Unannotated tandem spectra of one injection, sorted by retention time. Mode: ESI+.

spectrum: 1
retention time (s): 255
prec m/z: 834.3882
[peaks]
• 180.102 / 100
• 181.105 / 14
• 276.136 / 5
• 305.185 / 30
• 306.190 / 13
• 530.198 / 18
• 531.199 / 6
• 549.468 / 5
$$$$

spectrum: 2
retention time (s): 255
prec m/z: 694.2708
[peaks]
• 180.101 / 6
• 250.109 / 3
• 292.147 / 4
• 422.217 / 5
• 424.221 / 3
• 440.223 / 57
• 441.225 / 23
• 466.202 / 100
• 467.204 / 32
• 549.039 / 4
$$$$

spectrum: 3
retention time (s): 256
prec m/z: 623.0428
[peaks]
• 331.955 / 8
• 393.971 / 15
• 413.979 / 11
• 415.974 / 9
• 455.986 / 17
• 475.992 / 14
• 477.990 / 33
• 540.006 / 100
• 541.011 / 8
• 558.019 / 27
$$$$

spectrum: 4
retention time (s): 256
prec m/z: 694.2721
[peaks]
• 173.097 / 6
• 180.102 / 16
• 371.136 / 6
• 422.209 / 17
• 440.222 / 100
• 441.225 / 23
• 466.200 / 95
• 467.200 / 21
• 468.201 / 6
• 673.211 / 6
$$$$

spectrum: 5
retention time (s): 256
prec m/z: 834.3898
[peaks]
• 180.101 / 100
• 181.105 / 15
• 197.092 / 2
• 305.186 / 19
• 306.196 / 3
• 530.197 / 18
• 531.195 / 8
• 622.020 / 2
$$$$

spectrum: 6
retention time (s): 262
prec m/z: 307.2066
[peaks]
• 83.085 / 6
• 108.080 / 7
• 109.088 / 4
• 122.096 / 100
• 123.101 / 10
• 126.090 / 6
• 136.112 / 5
• 164.107 / 10
• 182.117 / 44
• 247.180 / 6
$$$$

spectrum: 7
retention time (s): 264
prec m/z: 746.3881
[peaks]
• 180.101 / 37
• 275.173 / 83
• 293.186 / 19
• 410.209 / 24
• 454.196 / 100
• 547.258 / 25
• 705.968 / 15
• 728.369 / 26
• 729.366 / 20
• 744.360 / 97
$$$$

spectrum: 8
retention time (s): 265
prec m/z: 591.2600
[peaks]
• 180.099 / 7
• 266.093 / 12
• 267.100 / 5
• 308.145 / 15
• 396.149 / 9
• 414.171 / 5
• 438.208 / 15
• 456.218 / 100
• 457.222 / 33
• 482.201 / 8
$$$$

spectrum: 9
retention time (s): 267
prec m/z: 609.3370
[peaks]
• 124.077 / 7
• 180.102 / 100
• 181.103 / 14
• 303.169 / 62
• 304.172 / 14
• 305.183 / 5
• 317.143 / 6
• 482.227 / 5
• 484.246 / 5
• 553.218 / 4
$$$$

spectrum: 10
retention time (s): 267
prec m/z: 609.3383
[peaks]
• 124.075 / 7
• 164.072 / 5
• 180.101 / 100
• 181.105 / 15
• 182.079 / 9
• 287.139 / 5
• 303.170 / 38
• 304.175 / 14
• 317.150 / 7
• 484.243 / 6
$$$$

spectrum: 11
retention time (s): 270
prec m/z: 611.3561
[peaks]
• 164.073 / 5
• 180.102 / 100
• 181.105 / 15
• 182.084 / 5
• 303.110 / 4
• 303.171 / 19
• 305.191 / 7
• 484.205 / 5
• 484.244 / 4
• 485.223 / 4
$$$$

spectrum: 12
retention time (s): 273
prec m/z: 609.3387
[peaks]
• 124.076 / 9
• 168.104 / 3
• 180.102 / 100
• 181.105 / 16
• 182.078 / 3
• 303.169 / 26
• 304.172 / 8
• 429.234 / 3
• 484.248 / 7
• 509.195 / 3
$$$$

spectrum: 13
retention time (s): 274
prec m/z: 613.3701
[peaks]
• 84.081 / 2
• 126.091 / 3
• 129.099 / 3
• 136.078 / 3
• 180.102 / 100
• 181.106 / 11
• 182.080 / 2
• 201.124 / 10
• 303.168 / 2
• 305.187 / 6
$$$$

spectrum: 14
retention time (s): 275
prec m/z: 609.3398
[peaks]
• 164.073 / 3
• 180.101 / 100
• 181.105 / 13
• 201.124 / 9
• 202.126 / 6
• 229.118 / 6
• 303.132 / 3
• 303.171 / 15
• 305.185 / 4
• 484.247 / 4
$$$$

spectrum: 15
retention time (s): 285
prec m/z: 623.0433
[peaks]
• 331.956 / 7
• 393.970 / 23
• 413.980 / 11
• 415.972 / 10
• 455.985 / 18
• 475.997 / 17
• 477.989 / 29
• 540.007 / 100
• 541.009 / 12
• 558.016 / 33
$$$$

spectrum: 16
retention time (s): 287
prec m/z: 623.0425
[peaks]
• 289.944 / 6
• 393.969 / 11
• 413.976 / 12
• 415.973 / 8
• 455.988 / 17
• 475.994 / 15
• 477.988 / 28
• 540.006 / 100
• 541.005 / 11
• 558.015 / 30
$$$$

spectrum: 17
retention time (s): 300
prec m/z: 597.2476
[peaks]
• 180.101 / 24
• 292.151 / 23
• 440.223 / 100
• 488.185 / 97
• 489.145 / 56
• 489.181 / 31
• 527.162 / 39
• 535.235 / 64
• 537.227 / 27
• 575.265 / 26
$$$$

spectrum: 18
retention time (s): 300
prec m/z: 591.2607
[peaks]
• 250.104 / 19
• 266.097 / 24
• 292.150 / 27
• 438.208 / 30
• 440.222 / 100
• 441.224 / 32
• 456.216 / 90
• 457.222 / 40
• 466.201 / 20
• 482.197 / 27
$$$$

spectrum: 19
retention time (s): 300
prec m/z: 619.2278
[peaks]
• 331.957 / 10
• 393.969 / 22
• 413.977 / 11
• 415.971 / 11
• 455.984 / 14
• 475.994 / 18
• 477.989 / 41
• 515.174 / 22
• 540.008 / 100
• 558.016 / 35
$$$$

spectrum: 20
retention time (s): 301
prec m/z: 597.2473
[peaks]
• 440.226 / 100
• 441.225 / 37
• 471.138 / 30
• 488.190 / 65
• 489.150 / 38
• 490.160 / 19
• 527.166 / 19
• 535.239 / 53
• 536.232 / 24
• 537.215 / 21
$$$$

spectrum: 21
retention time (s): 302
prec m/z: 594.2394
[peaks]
• 440.222 / 100
• 441.224 / 24
• 456.219 / 68
• 466.198 / 20
• 482.197 / 20
• 488.179 / 21
• 527.163 / 26
• 535.233 / 18
• 575.251 / 24
• 591.251 / 19
$$$$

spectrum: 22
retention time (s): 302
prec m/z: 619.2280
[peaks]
• 393.974 / 20
• 413.973 / 7
• 415.970 / 14
• 455.984 / 17
• 475.995 / 23
• 477.989 / 45
• 478.973 / 7
• 540.004 / 100
• 540.998 / 7
• 558.018 / 38
$$$$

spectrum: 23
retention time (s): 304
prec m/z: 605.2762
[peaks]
• 250.102 / 21
• 276.123 / 6
• 292.147 / 29
• 380.160 / 15
• 380.202 / 6
• 422.208 / 19
• 440.223 / 100
• 441.227 / 41
• 466.203 / 49
• 467.206 / 24
$$$$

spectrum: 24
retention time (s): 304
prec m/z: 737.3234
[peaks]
• 292.150 / 8
• 440.222 / 100
• 441.227 / 19
• 442.231 / 15
• 466.202 / 43
• 467.206 / 13
• 575.259 / 48
• 576.256 / 15
• 628.253 / 34
• 629.259 / 11
$$$$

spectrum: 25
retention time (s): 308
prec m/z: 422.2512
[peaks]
• 83.085 / 2
• 108.081 / 5
• 121.090 / 2
• 130.065 / 100
• 131.068 / 8
• 135.079 / 2
• 168.101 / 22
• 169.104 / 3
• 180.102 / 18
• 293.187 / 6
$$$$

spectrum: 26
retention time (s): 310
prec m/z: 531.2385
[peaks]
• 250.101 / 19
• 251.108 / 11
• 276.118 / 13
• 292.150 / 15
• 336.138 / 21
• 354.149 / 60
• 378.182 / 10
• 396.196 / 100
• 397.202 / 45
• 422.177 / 38
$$$$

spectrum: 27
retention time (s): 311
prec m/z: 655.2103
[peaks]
• 113.024 / 3
• 133.086 / 4
• 141.020 / 6
• 153.053 / 6
• 180.105 / 3
• 451.162 / 8
• 479.168 / 100
• 480.170 / 26
• 481.170 / 7
• 655.201 / 28
$$$$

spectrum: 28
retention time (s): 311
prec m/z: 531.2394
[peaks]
• 250.102 / 15
• 276.122 / 15
• 291.141 / 14
• 336.134 / 13
• 337.142 / 11
• 354.153 / 31
• 396.198 / 100
• 397.201 / 22
• 422.180 / 33
• 423.180 / 13
$$$$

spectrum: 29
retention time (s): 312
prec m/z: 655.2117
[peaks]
• 153.050 / 7
• 238.110 / 7
• 468.872 / 5
• 479.166 / 100
• 480.172 / 34
• 481.163 / 7
• 514.291 / 6
• 532.310 / 14
• 533.317 / 9
• 655.202 / 32
$$$$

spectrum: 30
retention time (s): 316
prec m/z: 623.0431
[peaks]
• 393.970 / 20
• 413.980 / 15
• 415.971 / 11
• 455.990 / 16
• 457.981 / 10
• 475.994 / 18
• 477.987 / 39
• 540.008 / 100
• 541.014 / 10
• 558.016 / 28
$$$$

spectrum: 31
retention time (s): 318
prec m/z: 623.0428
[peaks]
• 289.945 / 6
• 393.971 / 18
• 413.978 / 15
• 415.972 / 9
• 455.986 / 15
• 475.994 / 16
• 477.989 / 35
• 540.006 / 100
• 541.011 / 9
• 558.016 / 33
$$$$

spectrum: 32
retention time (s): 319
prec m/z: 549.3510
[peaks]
• 121.083 / 4
• 126.091 / 4
• 134.096 / 23
• 180.102 / 100
• 181.108 / 15
• 255.154 / 4
• 257.161 / 37
• 258.176 / 4
• 393.297 / 3
• 501.274 / 3
$$$$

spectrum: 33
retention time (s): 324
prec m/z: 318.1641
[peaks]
• 126.090 / 5
• 180.102 / 100
• 181.106 / 13
• 206.049 / 26
• 207.055 / 5
• 222.044 / 7
• 224.058 / 18
• 240.057 / 7
• 242.069 / 18
• 243.080 / 7
$$$$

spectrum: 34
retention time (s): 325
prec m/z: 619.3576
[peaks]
• 202.083 / 58
• 315.167 / 99
• 316.171 / 19
• 327.167 / 30
• 393.975 / 18
• 455.991 / 27
• 475.993 / 25
• 477.988 / 39
• 540.007 / 100
• 558.017 / 18
$$$$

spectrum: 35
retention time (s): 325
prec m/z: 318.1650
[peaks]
• 120.078 / 6
• 180.101 / 100
• 181.104 / 9
• 206.050 / 24
• 224.060 / 34
• 225.065 / 8
• 242.069 / 18
$$$$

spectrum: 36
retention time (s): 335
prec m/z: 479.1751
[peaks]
• 127.035 / 52
• 133.045 / 25
• 153.051 / 100
• 293.066 / 22
• 295.082 / 11
• 321.098 / 13
• 335.113 / 20
• 363.144 / 15
• 409.114 / 11
• 451.162 / 11
$$$$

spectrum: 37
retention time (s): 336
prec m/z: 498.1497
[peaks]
• 110.977 / 8
• 116.985 / 9
• 153.049 / 8
• 419.077 / 15
• 437.087 / 32
• 461.086 / 17
• 479.167 / 100
• 480.170 / 27
• 481.158 / 8
• 495.326 / 10
$$$$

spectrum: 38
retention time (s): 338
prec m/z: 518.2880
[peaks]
• 395.227 / 21
• 413.235 / 66
• 414.239 / 14
• 431.248 / 93
• 432.249 / 27
• 449.255 / 100
• 450.257 / 18
• 467.268 / 53
• 468.271 / 17
• 495.260 / 9
$$$$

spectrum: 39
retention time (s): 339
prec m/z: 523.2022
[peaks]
• 127.035 / 43
• 133.044 / 14
• 153.051 / 100
• 234.085 / 14
• 293.066 / 32
• 335.114 / 23
• 363.121 / 18
• 415.140 / 16
• 453.140 / 16
• 495.187 / 38
$$$$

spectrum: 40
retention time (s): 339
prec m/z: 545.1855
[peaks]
• 153.051 / 31
• 167.067 / 63
• 293.067 / 31
• 447.245 / 42
• 515.238 / 48
• 517.108 / 46
• 517.244 / 56
• 523.196 / 100
• 525.208 / 28
• 543.328 / 35
$$$$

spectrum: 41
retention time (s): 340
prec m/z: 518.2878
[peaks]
• 127.034 / 42
• 153.050 / 100
• 293.066 / 34
• 335.113 / 38
• 363.119 / 23
• 373.095 / 21
• 415.140 / 25
• 447.242 / 26
• 465.250 / 28
• 495.188 / 57
$$$$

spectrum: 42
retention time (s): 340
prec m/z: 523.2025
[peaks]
• 127.035 / 40
• 133.044 / 16
• 153.050 / 100
• 293.066 / 31
• 335.114 / 25
• 363.121 / 16
• 373.093 / 14
• 415.141 / 15
• 453.141 / 12
• 495.186 / 31
$$$$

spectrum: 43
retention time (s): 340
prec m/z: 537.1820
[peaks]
• 127.035 / 52
• 153.050 / 100
• 293.066 / 29
• 295.083 / 19
• 335.112 / 24
• 337.128 / 16
• 373.092 / 17
• 415.139 / 18
• 467.119 / 16
• 509.166 / 24
$$$$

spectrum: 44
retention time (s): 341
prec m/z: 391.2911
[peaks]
• 121.101 / 29
• 145.101 / 85
• 149.132 / 26
• 199.148 / 34
• 201.164 / 35
• 213.164 / 35
• 215.179 / 23
• 309.256 / 100
• 310.261 / 32
• 355.264 / 39
$$$$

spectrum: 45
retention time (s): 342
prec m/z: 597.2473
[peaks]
• 440.224 / 32
• 466.200 / 23
• 488.185 / 100
• 489.188 / 49
• 527.165 / 35
• 535.242 / 31
• 571.191 / 65
• 572.193 / 27
• 579.230 / 74
• 580.231 / 34
$$$$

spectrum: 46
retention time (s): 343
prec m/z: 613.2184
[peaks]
• 435.113 / 15
• 453.131 / 25
• 471.140 / 52
• 472.143 / 11
• 509.154 / 19
• 527.164 / 100
• 528.165 / 24
• 545.173 / 23
• 570.170 / 11
• 571.180 / 12
$$$$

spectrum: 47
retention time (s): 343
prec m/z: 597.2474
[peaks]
• 440.223 / 24
• 466.203 / 18
• 488.182 / 100
• 489.187 / 36
• 527.161 / 20
• 535.237 / 30
• 537.216 / 11
• 571.200 / 18
• 579.224 / 22
• 580.225 / 15
$$$$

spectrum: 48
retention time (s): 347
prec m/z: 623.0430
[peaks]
• 393.968 / 13
• 413.978 / 15
• 415.972 / 17
• 455.986 / 20
• 475.993 / 27
• 477.989 / 31
• 540.007 / 100
• 541.010 / 12
• 558.014 / 32
• 559.022 / 7
$$$$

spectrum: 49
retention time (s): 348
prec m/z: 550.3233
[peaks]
• 194.933 / 3
• 361.741 / 3
• 382.720 / 2
• 514.298 / 4
• 532.303 / 100
• 533.307 / 28
• 534.304 / 8
• 535.320 / 3
• 547.185 / 3
• 548.290 / 6
$$$$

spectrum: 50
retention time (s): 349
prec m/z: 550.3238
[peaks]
• 180.101 / 8
• 181.102 / 5
• 293.109 / 5
• 339.267 / 5
• 504.277 / 6
• 514.291 / 9
• 532.303 / 100
• 533.304 / 56
• 534.310 / 5
• 548.270 / 15
$$$$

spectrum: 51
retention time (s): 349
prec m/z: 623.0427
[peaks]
• 351.958 / 11
• 393.968 / 13
• 413.976 / 12
• 415.973 / 9
• 455.991 / 13
• 475.990 / 14
• 477.989 / 34
• 540.007 / 100
• 541.008 / 10
• 558.016 / 36
$$$$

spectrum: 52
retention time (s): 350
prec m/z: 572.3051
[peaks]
• 215.180 / 7
• 255.215 / 6
• 308.152 / 8
• 420.196 / 8
• 437.201 / 6
• 475.309 / 7
• 511.550 / 7
• 528.302 / 18
• 554.277 / 9
• 572.298 / 100
$$$$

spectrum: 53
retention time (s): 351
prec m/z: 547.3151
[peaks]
• 259.180 / 14
• 395.213 / 12
• 406.186 / 26
• 416.198 / 12
• 492.303 / 52
• 520.293 / 15
• 532.303 / 100
• 533.305 / 19
• 545.356 / 17
• 547.317 / 15
$$$$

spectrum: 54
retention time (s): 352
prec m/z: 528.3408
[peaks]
• 145.101 / 23
• 149.132 / 17
• 199.148 / 14
• 215.180 / 17
• 236.092 / 14
• 309.257 / 100
• 310.260 / 32
• 337.253 / 28
• 355.264 / 42
• 492.312 / 14
$$$$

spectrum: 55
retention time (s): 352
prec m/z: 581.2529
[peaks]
• 250.102 / 37
• 329.128 / 35
• 440.212 / 39
• 477.191 / 36
• 488.179 / 100
• 501.707 / 35
• 511.038 / 36
• 519.253 / 37
• 521.084 / 39
• 579.357 / 53
$$$$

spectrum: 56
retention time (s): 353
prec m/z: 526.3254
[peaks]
• 145.101 / 41
• 149.133 / 23
• 199.148 / 15
• 201.162 / 14
• 215.179 / 16
• 309.258 / 100
• 310.261 / 23
• 319.242 / 11
• 337.252 / 24
• 355.263 / 46
$$$$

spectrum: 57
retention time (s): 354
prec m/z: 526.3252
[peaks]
• 145.101 / 42
• 147.116 / 20
• 149.133 / 12
• 213.161 / 11
• 309.258 / 100
• 310.261 / 19
• 337.254 / 22
• 355.262 / 40
• 356.264 / 11
• 396.198 / 13
$$$$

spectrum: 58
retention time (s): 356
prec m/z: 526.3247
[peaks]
• 145.101 / 51
• 147.116 / 39
• 161.131 / 22
• 199.148 / 28
• 227.179 / 21
• 309.257 / 100
• 310.261 / 27
• 325.257 / 44
• 337.251 / 27
• 355.262 / 46
$$$$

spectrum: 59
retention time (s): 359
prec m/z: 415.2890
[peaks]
• 105.070 / 33
• 135.116 / 44
• 161.134 / 42
• 175.151 / 35
• 215.177 / 32
• 357.278 / 55
• 358.280 / 54
• 395.220 / 53
• 396.225 / 36
• 413.236 / 100
$$$$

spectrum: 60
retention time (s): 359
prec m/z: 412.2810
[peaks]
• 147.118 / 9
• 149.133 / 5
• 161.130 / 7
• 195.134 / 7
• 221.154 / 5
• 247.167 / 7
• 275.195 / 8
• 339.270 / 12
• 357.279 / 100
• 358.280 / 16
$$$$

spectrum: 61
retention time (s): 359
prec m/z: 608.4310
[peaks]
• 339.267 / 5
• 357.278 / 100
• 358.283 / 31
• 359.285 / 8
• 403.268 / 8
• 412.273 / 12
• 412.775 / 7
• 421.276 / 6
• 449.261 / 8
• 467.265 / 5
$$$$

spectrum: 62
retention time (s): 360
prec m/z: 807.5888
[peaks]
• 357.282 / 3
• 413.265 / 27
• 414.271 / 10
• 415.282 / 100
• 416.286 / 28
• 417.291 / 3
• 433.292 / 17
• 434.301 / 4
• 608.422 / 1
$$$$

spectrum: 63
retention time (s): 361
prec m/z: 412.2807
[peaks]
• 81.071 / 8
• 221.154 / 14
• 243.210 / 9
• 261.186 / 14
• 339.266 / 10
• 353.118 / 7
• 355.261 / 14
• 357.280 / 100
• 358.284 / 27
• 373.271 / 8
$$$$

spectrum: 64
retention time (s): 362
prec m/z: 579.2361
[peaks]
• 102.058 / 4
• 175.074 / 4
• 449.262 / 6
• 491.207 / 9
• 507.231 / 4
• 551.217 / 4
• 553.234 / 6
• 561.214 / 34
• 562.214 / 15
• 579.228 / 100
$$$$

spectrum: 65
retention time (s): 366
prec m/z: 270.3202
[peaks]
• 84.960 / 5
• 100.109 / 5
• 102.127 / 16
• 132.928 / 5
• 184.207 / 9
• 186.222 / 100
• 187.225 / 10
• 188.226 / 5
• 254.245 / 4
$$$$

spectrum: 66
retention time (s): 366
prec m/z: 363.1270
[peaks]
• 127.035 / 55
• 133.045 / 41
• 134.051 / 4
• 151.036 / 18
• 152.001 / 8
• 153.051 / 100
• 169.027 / 5
• 170.076 / 5
• 231.072 / 4
• 321.075 / 16
$$$$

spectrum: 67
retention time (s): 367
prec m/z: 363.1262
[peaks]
• 126.012 / 6
• 127.035 / 56
• 133.043 / 35
• 151.035 / 16
• 152.000 / 13
• 153.051 / 100
• 154.053 / 10
• 169.025 / 5
• 170.077 / 6
• 321.072 / 14
$$$$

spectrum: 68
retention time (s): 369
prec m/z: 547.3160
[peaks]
• 339.267 / 15
• 492.311 / 100
• 493.313 / 29
• 520.290 / 23
• 520.789 / 18
• 529.294 / 18
• 529.796 / 15
• 532.304 / 33
• 533.305 / 10
• 538.802 / 13
$$$$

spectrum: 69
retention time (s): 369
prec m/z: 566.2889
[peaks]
• 492.309 / 54
• 493.309 / 36
• 511.341 / 38
• 538.268 / 37
• 541.277 / 67
• 547.370 / 37
• 550.791 / 41
• 563.311 / 35
• 563.354 / 100
$$$$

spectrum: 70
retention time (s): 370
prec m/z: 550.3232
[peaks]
• 339.269 / 9
• 397.273 / 5
• 492.310 / 17
• 493.315 / 7
• 522.293 / 5
• 530.258 / 7
• 532.303 / 100
• 533.304 / 30
• 534.307 / 7
• 548.272 / 21
$$$$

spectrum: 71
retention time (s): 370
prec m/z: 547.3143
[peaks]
• 339.269 / 17
• 492.311 / 100
• 493.314 / 34
• 520.289 / 30
• 520.791 / 27
• 529.294 / 21
• 529.797 / 18
• 532.302 / 28
• 538.299 / 11
• 538.803 / 13
$$$$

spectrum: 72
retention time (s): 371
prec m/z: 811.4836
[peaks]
• 492.311 / 100
• 493.313 / 29
• 494.321 / 7
• 510.321 / 62
• 511.324 / 20
• 528.332 / 66
• 529.335 / 27
• 547.309 / 11
• 547.809 / 5
• 548.306 / 5
$$$$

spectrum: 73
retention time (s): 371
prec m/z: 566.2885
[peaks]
• 492.311 / 20
• 549.268 / 15
• 551.288 / 16
• 563.233 / 100
• 564.232 / 29
$$$$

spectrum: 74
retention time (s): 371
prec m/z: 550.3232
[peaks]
• 339.269 / 6
• 397.270 / 4
• 492.310 / 16
• 514.288 / 6
• 522.289 / 5
• 530.264 / 5
• 532.305 / 100
• 533.306 / 37
• 534.307 / 7
• 548.291 / 25
$$$$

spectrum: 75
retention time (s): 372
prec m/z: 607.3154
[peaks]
• 530.256 / 11
• 538.286 / 11
• 548.277 / 10
• 564.264 / 12
• 566.277 / 39
• 567.279 / 18
• 582.268 / 18
• 584.289 / 100
• 585.292 / 44
• 602.299 / 19
$$$$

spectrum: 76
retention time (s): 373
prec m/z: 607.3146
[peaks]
• 548.274 / 14
• 566.279 / 46
• 567.288 / 10
• 570.279 / 5
• 582.264 / 8
• 584.291 / 100
• 585.291 / 12
• 586.297 / 11
• 602.300 / 21
• 603.301 / 11
$$$$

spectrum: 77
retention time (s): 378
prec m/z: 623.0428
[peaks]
• 331.952 / 16
• 351.960 / 9
• 393.969 / 20
• 415.974 / 8
• 455.990 / 15
• 475.997 / 20
• 477.989 / 30
• 540.008 / 100
• 541.008 / 14
• 558.016 / 33
$$$$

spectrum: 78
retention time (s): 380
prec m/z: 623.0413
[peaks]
• 393.969 / 18
• 413.976 / 14
• 415.971 / 16
• 455.987 / 10
• 475.993 / 20
• 477.991 / 40
• 540.006 / 100
• 541.005 / 9
• 558.016 / 28
• 623.032 / 97
$$$$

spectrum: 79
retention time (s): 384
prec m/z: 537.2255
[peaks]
• 386.117 / 23
• 390.968 / 22
• 406.182 / 47
• 428.160 / 100
• 429.174 / 21
• 497.358 / 41
• 519.204 / 67
$$$$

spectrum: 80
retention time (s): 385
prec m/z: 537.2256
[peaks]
• 384.174 / 46
• 386.115 / 40
• 402.181 / 30
• 406.179 / 87
• 428.160 / 100
• 429.168 / 31
• 449.206 / 46
• 494.160 / 64
• 519.207 / 74
• 520.210 / 37
$$$$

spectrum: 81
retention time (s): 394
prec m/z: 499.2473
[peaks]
• 238.103 / 23
• 306.130 / 11
• 320.145 / 31
• 338.155 / 88
• 339.159 / 19
• 346.124 / 8
• 380.202 / 100
• 381.206 / 31
• 406.181 / 57
• 407.185 / 16
$$$$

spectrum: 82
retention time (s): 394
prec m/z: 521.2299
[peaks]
• 79.053 / 2
• 123.042 / 5
• 184.074 / 8
• 384.173 / 3
• 385.174 / 2
• 386.119 / 6
• 402.184 / 2
• 428.161 / 12
• 446.172 / 4
• 521.222 / 100
$$$$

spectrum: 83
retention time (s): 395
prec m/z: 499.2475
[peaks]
• 238.103 / 25
• 306.130 / 10
• 320.145 / 33
• 338.155 / 90
• 339.158 / 19
• 346.123 / 9
• 380.202 / 100
• 381.205 / 26
• 406.181 / 58
• 407.185 / 18
$$$$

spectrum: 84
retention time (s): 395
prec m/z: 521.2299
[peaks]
• 123.040 / 18
• 184.074 / 52
• 315.063 / 13
• 385.177 / 15
• 386.115 / 28
• 402.184 / 16
• 428.161 / 100
• 429.168 / 35
• 451.212 / 16
$$$$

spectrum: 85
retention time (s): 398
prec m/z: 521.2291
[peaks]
• 86.096 / 6
• 104.107 / 29
• 125.000 / 7
• 184.073 / 100
• 185.077 / 7
• 258.109 / 4
• 339.291 / 5
• 445.282 / 3
• 505.349 / 3
• 521.222 / 20
$$$$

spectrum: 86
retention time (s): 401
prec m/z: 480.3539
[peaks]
• 86.096 / 32
• 104.107 / 100
• 105.110 / 9
• 124.999 / 46
• 165.088 / 10
• 166.063 / 16
• 181.027 / 9
• 184.072 / 88
• 185.077 / 5
• 240.100 / 18
$$$$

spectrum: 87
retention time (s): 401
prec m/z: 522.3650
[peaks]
• 86.099 / 8
• 104.106 / 41
• 125.001 / 9
• 184.073 / 100
• 185.076 / 9
• 240.940 / 6
• 369.802 / 7
• 422.874 / 6
• 504.347 / 5
$$$$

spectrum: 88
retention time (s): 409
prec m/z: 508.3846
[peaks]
• 104.107 / 61
• 136.039 / 42
• 147.116 / 42
• 177.127 / 49
• 184.074 / 38
• 236.092 / 51
• 323.272 / 31
• 341.281 / 50
• 494.327 / 100
• 508.377 / 30
$$$$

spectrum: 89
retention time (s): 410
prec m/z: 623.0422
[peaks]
• 331.951 / 13
• 393.970 / 24
• 413.980 / 10
• 415.974 / 18
• 455.987 / 21
• 475.992 / 23
• 477.988 / 54
• 540.007 / 100
• 541.009 / 17
• 558.019 / 39
$$$$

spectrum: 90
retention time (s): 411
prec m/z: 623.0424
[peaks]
• 351.961 / 9
• 393.971 / 17
• 413.976 / 9
• 415.973 / 16
• 455.986 / 15
• 475.997 / 18
• 477.988 / 35
• 540.006 / 100
• 541.008 / 12
• 558.019 / 25
$$$$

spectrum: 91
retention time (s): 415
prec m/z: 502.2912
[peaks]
• 397.242 / 40
• 398.244 / 17
• 415.253 / 77
• 416.252 / 24
• 433.264 / 92
• 434.265 / 21
• 451.272 / 100
• 452.276 / 29
• 453.280 / 6
• 461.248 / 3
$$$$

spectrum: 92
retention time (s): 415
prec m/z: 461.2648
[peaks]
• 161.132 / 9
• 397.240 / 62
• 398.249 / 18
• 415.252 / 84
• 416.254 / 28
• 433.263 / 74
• 434.262 / 19
• 451.273 / 100
• 452.274 / 54
• 453.278 / 9
$$$$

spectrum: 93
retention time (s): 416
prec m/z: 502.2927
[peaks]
• 397.243 / 22
• 398.245 / 6
• 415.252 / 44
• 416.255 / 11
• 433.264 / 78
• 434.264 / 21
• 435.267 / 4
• 451.272 / 100
• 452.277 / 27
• 469.280 / 5
$$$$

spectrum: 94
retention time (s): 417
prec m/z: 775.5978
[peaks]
• 359.295 / 8
• 399.288 / 100
• 400.283 / 21
• 401.295 / 11
• 451.275 / 9
• 551.281 / 4
• 773.539 / 6
$$$$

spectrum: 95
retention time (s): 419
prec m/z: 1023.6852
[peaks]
• 341.285 / 6
• 342.287 / 2
• 494.327 / 81
• 495.329 / 27
• 496.333 / 5
• 512.337 / 100
• 513.340 / 36
• 514.343 / 5
• 515.342 / 1
$$$$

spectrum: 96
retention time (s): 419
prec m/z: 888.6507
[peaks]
• 323.278 / 3
• 341.285 / 10
• 494.326 / 100
• 495.329 / 30
• 496.335 / 5
• 512.336 / 46
• 513.340 / 18
• 514.340 / 2
• 556.295 / 3
• 557.301 / 2
$$$$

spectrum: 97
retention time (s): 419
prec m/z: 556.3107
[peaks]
• 268.218 / 22
• 503.061 / 25
• 512.313 / 100
• 513.314 / 44
• 525.551 / 26
• 530.325 / 24
• 538.286 / 32
$$$$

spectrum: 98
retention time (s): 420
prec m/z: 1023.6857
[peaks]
• 323.280 / 3
• 341.287 / 8
• 342.286 / 2
• 494.328 / 100
• 495.328 / 26
• 496.335 / 5
• 512.337 / 99
• 513.338 / 32
• 514.346 / 10
• 515.343 / 3
$$$$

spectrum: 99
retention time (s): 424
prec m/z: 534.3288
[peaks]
• 292.885 / 5
• 413.158 / 7
• 419.249 / 10
• 449.259 / 9
• 514.297 / 26
• 515.288 / 7
• 532.306 / 100
• 534.321 / 90
$$$$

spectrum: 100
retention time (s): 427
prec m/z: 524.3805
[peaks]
• 84.960 / 3
• 104.107 / 37
• 124.999 / 9
• 166.060 / 4
• 184.073 / 100
• 185.078 / 14
• 194.937 / 3
• 341.306 / 6
• 456.969 / 4
• 524.377 / 13
$$$$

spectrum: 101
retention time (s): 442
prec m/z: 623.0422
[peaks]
• 393.970 / 20
• 413.973 / 11
• 415.974 / 10
• 455.988 / 13
• 457.985 / 11
• 475.993 / 22
• 477.988 / 49
• 540.006 / 100
• 541.008 / 11
• 558.017 / 29
$$$$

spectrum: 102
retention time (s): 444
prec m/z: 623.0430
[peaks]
• 331.952 / 10
• 393.971 / 16
• 413.981 / 15
• 415.972 / 12
• 455.986 / 17
• 475.994 / 20
• 477.988 / 47
• 540.006 / 100
• 541.011 / 13
• 558.018 / 36
$$$$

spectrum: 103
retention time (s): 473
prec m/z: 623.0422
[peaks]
• 331.956 / 7
• 393.973 / 25
• 413.976 / 11
• 415.968 / 9
• 455.987 / 18
• 475.995 / 12
• 477.989 / 41
• 540.005 / 100
• 541.010 / 13
• 558.017 / 28
$$$$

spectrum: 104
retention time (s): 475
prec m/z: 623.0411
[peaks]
• 393.971 / 19
• 413.976 / 8
• 415.972 / 11
• 455.986 / 18
• 475.994 / 14
• 477.989 / 42
• 540.006 / 100
• 541.010 / 11
• 558.016 / 34
• 623.032 / 94
$$$$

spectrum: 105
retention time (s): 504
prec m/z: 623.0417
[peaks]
• 331.955 / 10
• 393.972 / 13
• 413.977 / 11
• 415.974 / 15
• 455.987 / 15
• 475.994 / 24
• 477.989 / 31
• 540.005 / 100
• 541.010 / 20
• 558.015 / 29
$$$$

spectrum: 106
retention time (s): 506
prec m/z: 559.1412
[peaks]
• 107.089 / 75
• 147.117 / 82
• 200.945 / 79
• 218.116 / 79
• 301.060 / 100
• 301.213 / 84
• 519.259 / 82
• 544.069 / 85
$$$$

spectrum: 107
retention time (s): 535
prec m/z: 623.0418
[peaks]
• 351.962 / 10
• 393.967 / 15
• 413.981 / 10
• 415.974 / 10
• 455.986 / 20
• 475.992 / 19
• 477.989 / 29
• 540.006 / 100
• 541.010 / 11
• 558.017 / 31
$$$$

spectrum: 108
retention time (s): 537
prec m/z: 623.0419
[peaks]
• 289.940 / 8
• 393.973 / 17
• 413.976 / 15
• 415.973 / 13
• 455.991 / 19
• 475.996 / 17
• 477.989 / 50
• 540.006 / 100
• 541.004 / 8
• 558.018 / 28
$$$$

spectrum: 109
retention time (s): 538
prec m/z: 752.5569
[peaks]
• 226.959 / 100
$$$$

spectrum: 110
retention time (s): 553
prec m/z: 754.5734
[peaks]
• 184.885 / 14
• 193.091 / 8
• 301.142 / 13
• 365.140 / 9
• 413.266 / 100
• 414.273 / 39
• 415.279 / 19
• 454.289 / 19
• 621.290 / 10
• 679.529 / 8
$$$$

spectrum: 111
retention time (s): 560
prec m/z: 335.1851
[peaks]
• 83.085 / 91
• 97.100 / 100
• 100.076 / 58
• 111.080 / 69
• 111.116 / 63
• 114.092 / 63
• 121.100 / 70
• 135.116 / 75
• 149.133 / 74
• 303.305 / 67
$$$$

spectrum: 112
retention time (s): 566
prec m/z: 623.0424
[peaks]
• 351.962 / 10
• 393.969 / 19
• 413.981 / 10
• 415.973 / 12
• 455.984 / 10
• 475.995 / 19
• 477.989 / 34
• 540.005 / 100
• 541.008 / 13
• 558.019 / 28
$$$$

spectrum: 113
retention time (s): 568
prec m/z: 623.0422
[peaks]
• 393.971 / 23
• 413.979 / 16
• 415.970 / 15
• 455.985 / 19
• 475.994 / 14
• 477.989 / 39
• 540.004 / 90
• 541.010 / 13
• 558.017 / 27
• 623.034 / 100
$$$$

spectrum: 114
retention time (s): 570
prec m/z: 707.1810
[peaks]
• 223.064 / 42
• 224.061 / 33
• 225.047 / 34
• 301.059 / 38
• 355.068 / 100
• 356.069 / 51
• 357.069 / 93
• 373.090 / 26
• 429.093 / 46
• 431.080 / 25
$$$$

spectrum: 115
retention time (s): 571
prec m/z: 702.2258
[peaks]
• 223.063 / 54
• 285.007 / 22
• 297.082 / 26
• 299.063 / 50
• 355.067 / 100
• 356.072 / 50
• 359.029 / 30
• 371.099 / 47
• 373.091 / 30
• 429.085 / 52
$$$$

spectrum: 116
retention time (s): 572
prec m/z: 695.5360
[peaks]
• 162.906 / 100
• 284.812 / 77
• 342.766 / 81
$$$$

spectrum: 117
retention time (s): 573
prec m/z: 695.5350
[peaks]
• 80.950 / 73
• 190.900 / 100
• 352.816 / 40
• 360.330 / 58
$$$$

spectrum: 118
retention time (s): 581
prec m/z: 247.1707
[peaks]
• 83.060 / 4
• 84.063 / 5
• 107.060 / 12
• 124.087 / 100
• 125.091 / 8
• 148.088 / 23
$$$$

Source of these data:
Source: Homo sapiens
Instrument: maXis
Preparation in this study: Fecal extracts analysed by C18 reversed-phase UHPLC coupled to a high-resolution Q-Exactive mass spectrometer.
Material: feces
Clinical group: Crohn's disease
Study: IBD Severity Part 2 Human Samples
Accession: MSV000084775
